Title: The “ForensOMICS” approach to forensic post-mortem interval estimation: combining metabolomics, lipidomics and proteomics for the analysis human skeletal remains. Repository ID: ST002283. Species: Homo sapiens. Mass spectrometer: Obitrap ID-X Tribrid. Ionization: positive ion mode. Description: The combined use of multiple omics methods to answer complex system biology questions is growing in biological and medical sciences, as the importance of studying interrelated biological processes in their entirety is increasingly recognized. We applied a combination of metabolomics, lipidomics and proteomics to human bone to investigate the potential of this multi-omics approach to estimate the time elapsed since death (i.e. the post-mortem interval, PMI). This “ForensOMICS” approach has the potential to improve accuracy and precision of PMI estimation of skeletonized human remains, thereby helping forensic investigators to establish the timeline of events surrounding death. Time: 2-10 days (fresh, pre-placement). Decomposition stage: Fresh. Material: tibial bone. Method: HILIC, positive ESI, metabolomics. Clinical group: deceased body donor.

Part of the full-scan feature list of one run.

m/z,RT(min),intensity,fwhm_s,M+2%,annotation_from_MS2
130.1585,0.10,1.6e6,5,-,
130.1586,0.16,1.1e6,4,-,
130.1585,0.33,1.2e6,3,-,
130.1585,0.43,1.3e6,7,-,
130.1585,0.50,1.1e6,3,-,
130.1585,0.62,1.4e6,8,-,
130.1585,1.02,1.8e6,24,-,
126.0545,1.05,7.0e5,29,-,C6H8NO2+
126.0545,1.29,7.1e5,27,-,C6H8NO2+
130.1585,1.32,1.4e6,20,-,
130.1586,1.48,1.2e6,8,-,
130.1586,1.56,1.1e6,5,-,
680.4780,1.61,2.3e7,6,11,
721.5047,1.61,2.0e7,4,11,
663.4519,1.61,2.0e7,6,12,
708.5096,1.61,5.0e6,5,12,
610.1823,1.61,2.0e6,4,39,
684.2008,1.61,1.3e6,4,41,
750.4048,1.61,1.2e6,4,55,
758.2196,1.61,6.2e5,3,-,
792.6030,1.61,5.6e5,4,-,
759.2198,1.61,5.2e5,3,26,
934.6373,1.61,4.2e5,4,27,
647.4570,1.62,2.3e6,4,14,
685.4335,1.62,1.2e6,5,-,
536.1638,1.62,1.1e6,5,29,
126.0545,1.62,5.7e5,15,-,C6H8NO2+
586.4365,1.62,4.6e5,6,-,
173.4625,1.66,4.6e5,5,-,
538.4662,1.68,2.7e6,4,4,
582.4922,1.68,2.4e6,4,4,
494.4405,1.68,2.4e6,3,5,
415.0419,1.68,2.2e6,3,62,
626.5184,1.68,1.7e6,5,-,
375.3466,1.68,1.7e6,5,-,
654.5498,1.68,1.5e6,4,6,
610.5232,1.68,1.5e6,3,-,
450.4145,1.68,1.4e6,3,-,
698.5757,1.68,1.3e6,5,8,
566.4973,1.68,1.2e6,2,-,
419.3725,1.68,1.1e6,5,-,
742.6021,1.68,1.1e6,5,-,
130.1586,1.68,9.8e5,6,-,
361.3305,1.68,9.4e5,5,-,
358.9793,1.68,9.2e5,5,-,
433.3879,1.68,9.1e5,3,-,
712.5914,1.68,8.8e5,3,-,
403.2320,1.68,8.6e5,3,-,
668.5654,1.68,7.7e5,3,-,
674.4604,1.68,7.6e5,3,-,
471.1041,1.68,7.5e5,5,66,
786.6281,1.68,7.4e5,5,-,
361.2214,1.68,6.9e5,3,-,
403.3776,1.68,6.5e5,4,-,
437.4021,1.68,5.6e5,6,-,
173.4595,1.68,5.5e5,2,-,
800.6436,1.68,5.5e5,4,-,
756.6175,1.68,5.3e5,5,-,
844.6692,1.68,5.1e5,4,-,
360.9768,1.68,5.0e5,6,-,
814.6227,1.68,4.8e5,4,-,
492.3227,1.68,4.4e5,3,-,
624.5391,1.68,4.3e5,4,-,
475.2959,1.68,4.3e5,3,-,
389.3622,1.68,4.2e5,3,-,
420.4042,1.68,7.3e5,6,-,
508.4558,1.70,2.0e6,7,-,
436.3988,1.70,1.4e6,7,-,
670.5448,1.70,1.1e6,6,9,
464.4300,1.70,9.7e5,6,-,
688.4970,1.70,8.1e5,6,-,
466.4092,1.70,7.3e5,6,-,
422.3834,1.70,6.3e5,8,-,
405.3568,1.70,6.1e5,6,-,
392.3731,1.70,6.1e5,6,-,
714.5129,1.70,5.5e5,6,-,
544.4198,1.70,5.4e5,5,-,
627.5220,1.70,5.4e5,5,-,
338.3408,1.71,6.2e6,5,3,C22H44NO+
675.6742,1.71,1.3e6,4,14,C44H87N2O2+
510.4349,1.71,5.3e5,7,-,
714.5706,1.71,4.6e5,7,-,
267.1711,1.73,2.2e6,6,-,
211.1087,1.73,7.0e5,6,-,
485.2887,1.74,7.2e6,6,6,C29H41O6+
502.3153,1.74,6.9e6,6,-,C29H44NO6+
354.3359,1.74,6.2e5,6,-,
440.2668,1.74,5.8e5,4,-,
640.5339,1.75,6.1e6,5,8,
596.5079,1.75,4.8e6,6,8,
543.3414,1.75,4.2e6,6,7,
524.4507,1.75,3.2e6,6,4,
552.4819,1.75,3.1e6,8,6,
480.4248,1.75,2.2e6,7,-,
651.4712,1.75,1.4e6,6,10,
350.3257,1.75,1.2e6,4,45,
452.3937,1.75,8.4e5,5,-,
669.4822,1.75,5.4e5,6,-,
408.3677,1.75,5.3e5,6,-,
568.4766,1.76,3.9e6,5,7,
496.4197,1.76,7.9e5,6,-,
570.4192,1.76,6.7e5,5,-,
728.5863,1.77,7.8e6,6,11,
684.5600,1.77,6.8e6,5,9,
612.5026,1.77,4.2e6,5,8,
656.5289,1.77,4.1e6,6,10,
438.3780,1.77,3.8e6,4,6,
482.4040,1.77,3.6e6,5,-,
394.3520,1.77,2.9e6,3,-,
424.3626,1.77,2.0e6,4,-,
295.2258,1.77,1.9e6,8,-,C18H31O3+
333.2989,1.77,1.8e6,4,-,
377.3257,1.77,1.7e6,3,-,
468.3884,1.77,1.7e6,6,-,
380.3366,1.77,1.3e6,4,-,
277.2153,1.77,1.3e6,8,-,
319.2833,1.77,1.1e6,4,-,
291.2520,1.77,1.0e6,4,-,
363.3098,1.77,1.0e6,3,-,
305.2676,1.77,1.0e6,3,-,
307.2469,1.77,9.8e5,4,-,
614.4454,1.77,9.2e5,4,-,
336.3251,1.77,8.5e5,5,-,
527.4340,1.77,7.6e5,5,-,
279.2309,1.77,7.3e5,8,-,
336.3098,1.77,7.3e5,4,-,
540.4455,1.77,6.7e5,6,-,
151.0959,1.77,6.3e5,4,-,
328.3199,1.77,5.9e5,3,-,
628.3825,1.77,5.7e5,6,-,
658.9734,1.77,5.6e5,5,-,
636.4583,1.77,5.4e5,4,-,
312.2193,1.77,5.3e5,4,-,
277.1272,1.77,5.1e5,3,-,
592.4323,1.77,5.1e5,6,-,
157.0490,1.77,5.0e5,2,-,
308.2785,1.77,4.7e5,4,-,
578.4160,1.77,4.7e5,4,-,
421.3515,1.77,4.4e5,3,-,
584.3563,1.77,4.4e5,3,-,
526.3935,1.77,4.3e5,10,-,
702.5619,1.77,4.2e5,5,-,
534.3906,1.77,4.2e5,6,-,
530.3460,1.78,1.7e6,3,-,
249.2051,1.78,1.3e6,5,-,
526.4299,1.80,2.8e6,6,-,
284.1880,1.80,1.5e6,4,-,
301.2148,1.80,7.3e5,4,-,
567.3687,1.80,5.3e5,3,-,
584.3958,1.80,4.9e5,4,-,
816.6382,1.81,8.3e6,6,13,
772.6122,1.81,7.4e6,6,13,
700.5549,1.81,4.3e6,6,-,
512.4143,1.81,1.4e6,5,-,
716.4346,1.81,6.6e5,6,-,
584.4716,1.81,5.0e5,6,-,
300.2888,1.81,4.3e5,5,-,Palmitoylethanolamide; C18H37NO2 [M+H]+
860.6641,1.82,8.3e6,8,14,
744.5813,1.82,4.9e6,6,11,
788.6071,1.82,4.5e6,8,13,
570.4558,1.82,2.4e6,6,7,
614.4819,1.82,1.7e6,5,6,
556.4402,1.82,1.2e6,5,-,
330.2628,1.82,9.2e5,5,-,C18H36NO4+
760.4608,1.82,7.3e5,7,-,
672.4090,1.82,6.2e5,6,-,
358.2403,1.82,1.8e6,7,9,
658.5082,1.82,1.3e6,7,-,
395.3625,1.83,2.5e6,6,-,
293.2102,1.83,5.1e5,11,-,C18H29O3+
615.9549,1.84,8.5e6,5,-,
228.1950,1.84,8.6e5,6,-,
600.4665,1.84,8.0e5,6,-,
637.4664,1.85,1.2e7,5,-,
173.4601,1.87,8.1e5,4,-,
126.0544,1.87,4.8e5,7,-,C6H8NO2+
992.7430,1.88,1.2e7,3,19,
948.7167,1.88,1.2e7,3,17,
659.4796,1.88,1.2e7,5,-,
681.4925,1.88,1.2e7,3,-,
703.5056,1.88,1.0e7,3,-,
876.6589,1.88,9.3e6,3,13,
904.6903,1.88,9.1e6,8,17,
483.3755,1.88,7.4e6,7,-,
623.4507,1.88,7.3e6,4,-,
601.4377,1.88,6.5e6,5,-,
832.6332,1.88,6.1e6,7,12,
344.2247,1.88,2.8e6,5,-,
702.5341,1.88,1.1e6,6,-,
638.9710,1.88,9.9e5,5,-,
892.5394,1.88,8.9e5,3,15,
848.5129,1.88,7.6e5,7,16,
474.8621,1.88,6.9e5,7,-,
804.4869,1.88,6.8e5,7,-,
644.4927,1.88,6.2e5,7,-,
670.4152,1.88,4.5e5,5,-,
612.3725,1.88,4.4e5,5,-,
190.1254,1.88,4.2e5,5,-,
527.4013,1.89,3.1e7,4,-,
505.3886,1.89,2.2e7,5,-,
725.5190,1.89,9.8e6,4,-,
920.6854,1.89,8.0e6,4,15,
645.4640,1.89,8.0e6,4,-,
747.5320,1.89,8.0e6,4,-,
667.4773,1.89,6.6e6,3,-,
964.7117,1.89,6.1e6,4,-,
689.4900,1.89,4.8e6,4,-,
469.3598,1.89,4.3e6,4,-,
330.2087,1.89,2.5e6,4,6,
770.5479,1.89,2.2e6,4,-,
656.3993,1.89,9.6e5,5,-,
496.8755,1.89,9.5e5,4,-,
746.5606,1.89,8.3e5,4,-,
688.5186,1.89,5.1e5,7,-,
936.5655,1.89,4.7e5,5,-,
460.8468,1.89,4.7e5,3,-,
518.8882,1.91,7.4e5,5,-,
482.8596,1.91,6.2e5,5,-,
549.4143,1.92,4.1e7,4,-,
513.3857,1.92,1.9e7,4,-,
491.3730,1.92,1.2e7,5,-,
769.5447,1.92,4.9e6,5,-,
791.5577,1.92,3.5e6,4,-,
711.5033,1.92,3.4e6,4,-,
733.5163,1.92,3.3e6,4,-,
965.7153,1.92,3.1e6,4,-,
755.5290,1.92,2.5e6,4,-,
813.5707,1.92,2.3e6,3,-,
533.7164,1.92,1.3e6,4,-,
771.0494,1.92,8.8e5,5,-,
540.9010,1.92,7.2e5,6,-,
316.1932,1.92,7.1e5,4,-,
700.4248,1.92,5.2e5,5,-,
790.5862,1.92,5.0e5,5,-,
504.8731,1.92,4.7e5,5,-,
585.4427,1.92,4.2e5,4,-,
571.4272,1.93,4.4e7,4,-,
548.3919,1.93,1.6e6,3,-,
563.0670,1.93,1.4e6,5,-,
835.5837,1.93,1.1e6,4,-,
857.5966,1.93,8.5e5,6,-,
535.3986,1.94,1.8e7,4,-,
577.7424,1.94,1.2e6,6,-,
562.9134,1.94,6.7e5,3,-,
524.3726,1.94,6.1e5,3,-,
526.8853,1.94,5.6e5,4,-,
593.4402,1.95,4.2e7,4,-,
777.5421,1.95,1.2e6,6,-,
584.9265,1.95,7.4e5,3,-,
799.5550,1.95,6.0e5,6,-,
521.3259,1.95,5.7e5,4,-,
615.4531,1.96,5.2e7,4,-,
557.4115,1.96,2.3e7,4,-,
553.7232,1.96,1.0e6,5,-,
592.4177,1.96,8.6e5,5,-,
606.9395,1.96,6.5e5,3,-,
539.0480,1.96,6.2e5,5,-,
821.5679,1.96,4.7e5,3,-,
311.2207,1.97,4.3e5,16,-,C18H31O4+
901.6235,1.97,4.2e5,4,-,
628.9529,1.98,6.7e5,4,-,
554.0574,1.98,5.1e5,5,-,
659.4796,1.99,1.2e8,3,-,
637.4664,1.99,8.7e7,3,-,
623.4508,1.99,5.8e7,4,-,
601.4377,1.99,5.5e7,3,-,
579.4245,1.99,3.5e7,4,-,
326.3771,1.99,1.5e6,4,-,
251.1845,1.99,1.3e6,6,-,
607.0933,1.99,1.1e6,2,-,
695.5069,1.99,1.0e6,3,-,
788.4769,1.99,9.9e5,3,-,
565.4088,1.99,9.1e5,4,-,
832.5035,1.99,8.7e5,2,-,
879.6092,1.99,8.6e5,3,-,
651.9832,1.99,8.5e5,3,-,
543.3961,1.99,8.1e5,3,-,
822.0702,1.99,7.7e5,2,-,
800.0569,1.99,7.5e5,6,-,
568.7331,1.99,7.4e5,4,-,
843.5812,1.99,7.3e5,4,-,
621.7684,1.99,6.4e5,3,-,
673.9960,1.99,6.1e5,3,-,
876.5282,1.99,6.0e5,5,-,
683.9999,1.99,5.9e5,4,-,
902.1241,1.99,5.7e5,3,-,
565.8533,1.99,5.5e5,3,-,
587.3650,1.99,5.3e5,4,-,
651.1201,1.99,4.8e5,4,-,
665.7952,1.99,4.6e5,4,-,
650.9677,2.00,7.1e5,3,-,
672.9793,2.00,6.9e5,3,-,
614.9395,2.00,5.9e5,3,-,
279.2310,2.01,7.2e5,4,-,
681.4924,2.02,8.1e7,3,-,
703.5055,2.02,7.5e7,4,-,
645.4639,2.02,5.2e7,3,-,
587.4223,2.02,9.7e5,3,-,
717.5204,2.02,7.6e5,4,-,
739.5328,2.02,5.4e5,3,-,
658.9670,2.03,4.3e5,4,-,
694.9917,2.04,5.9e5,3,-,
469.2946,2.04,4.3e5,4,-,
667.4771,2.05,3.4e7,4,-,
173.4590,2.05,1.4e6,3,-,
609.4353,2.05,7.8e5,4,-,
725.5185,2.06,6.0e7,4,-,
631.4481,2.06,7.6e5,4,-,
717.0050,2.06,5.5e5,3,-,
491.3077,2.06,5.3e5,4,-,
747.5316,2.07,7.0e7,4,-,
689.4898,2.07,4.5e7,3,-,
761.5455,2.07,6.4e5,4,-,
513.3205,2.07,4.9e5,3,-,
711.5029,2.08,3.8e7,3,-,
519.0409,2.08,3.8e6,3,-,
173.4628,2.08,1.7e6,2,-,
653.4614,2.08,1.2e6,3,-,
363.2193,2.08,9.8e5,3,-,
680.9792,2.08,4.2e5,4,-,
769.5442,2.09,5.2e7,3,-,
733.5160,2.09,3.3e7,3,-,
791.5571,2.09,3.2e7,3,-,
533.7163,2.09,1.3e7,4,-,
226.1794,2.09,3.3e6,3,-,
675.4743,2.09,9.0e5,3,-,
783.5584,2.09,4.5e5,3,-,
755.5286,2.10,2.2e7,4,-,
509.6972,2.10,1.3e6,4,-,
244.1899,2.10,1.0e6,3,-,C13H26NO3+
528.0410,2.10,6.5e5,4,-,
813.5702,2.11,1.8e7,5,-,
548.3916,2.11,1.7e7,4,-,
126.0545,2.11,5.7e5,7,-,C6H8NO2+
697.4873,2.12,5.5e5,3,-,
719.5011,2.12,5.1e5,6,-,
524.3726,2.13,5.8e6,3,-,
542.7165,2.13,7.3e5,4,-,
557.3914,2.14,6.5e5,5,-,
777.5417,2.15,1.8e7,4,-,
563.0668,2.15,1.6e7,5,-,
212.1637,2.15,7.7e5,3,-,C12H22NO2+
319.2257,2.15,6.1e5,3,-,C20H31O3+
741.5136,2.15,4.6e5,5,-,
377.2296,2.15,4.5e5,5,-,
301.2151,2.15,4.2e5,4,-,
835.5834,2.16,2.0e7,4,-,
857.5963,2.16,1.9e7,3,-,
577.7421,2.16,1.8e7,5,-,
799.5548,2.16,1.7e7,4,-,
822.0695,2.16,1.1e7,5,-,
553.7233,2.16,9.9e6,5,-,
539.0478,2.16,9.6e6,4,-,
564.4037,2.16,1.1e6,4,-,
372.2739,2.16,6.7e5,3,-,C20H38NO5+
763.5267,2.16,5.6e5,5,-,
849.5980,2.16,4.4e5,3,-,
173.4622,2.17,2.1e6,2,-,
348.2736,2.18,1.5e6,7,-,
326.3771,2.19,1.8e7,3,3,
592.4176,2.19,1.3e7,5,-,
821.5681,2.19,1.2e7,5,6,
879.6094,2.19,1.2e7,5,-,
843.5807,2.19,7.0e6,7,-,
353.2292,2.19,1.5e6,5,-,
295.2258,2.19,8.5e5,6,-,C18H31O3+
274.1639,2.19,6.0e5,3,-,C13H24NO5+
569.7359,2.19,5.5e5,5,-,
785.5394,2.19,4.5e5,5,-,
309.1717,2.20,5.9e5,4,-,
568.3984,2.21,6.5e6,7,-,
332.3301,2.21,1.1e6,3,-,
209.1376,2.21,7.5e5,4,-,
607.0930,2.22,7.5e6,7,-,
901.6224,2.22,5.2e6,7,-,
569.4014,2.22,1.2e6,7,-,
298.3457,2.22,7.1e5,3,-,C20H44N+
130.1585,2.22,7.0e5,16,-,
388.2357,2.22,6.6e5,5,-,
304.2988,2.23,2.4e6,3,-,
242.2833,2.24,1.2e6,3,-,C16H36N+
608.4300,2.24,7.3e5,7,-,
583.0738,2.25,4.8e6,6,-,
126.0544,2.25,5.5e5,11,-,C6H8NO2+
621.7682,2.26,6.6e6,6,-,
865.5938,2.26,4.0e6,7,-,
432.2613,2.26,8.3e5,5,-,
923.6357,2.27,5.0e6,5,-,
597.7493,2.27,4.3e6,8,-,
887.6070,2.27,3.4e6,5,-,
256.2990,2.27,7.2e5,3,-,C17H38N [M]+
636.4437,2.30,5.5e6,7,-,
134.0628,2.30,7.2e5,5,-,C5H12NOS+
476.2872,2.30,7.0e5,5,-,
114.0908,2.33,1.9e6,4,-,C6H12NO+
651.1190,2.34,7.4e6,4,-,
636.7780,2.34,6.2e6,7,-,
627.0998,2.34,5.8e6,3,-,
612.4245,2.34,5.3e6,4,-,
967.6615,2.34,3.9e6,2,-,
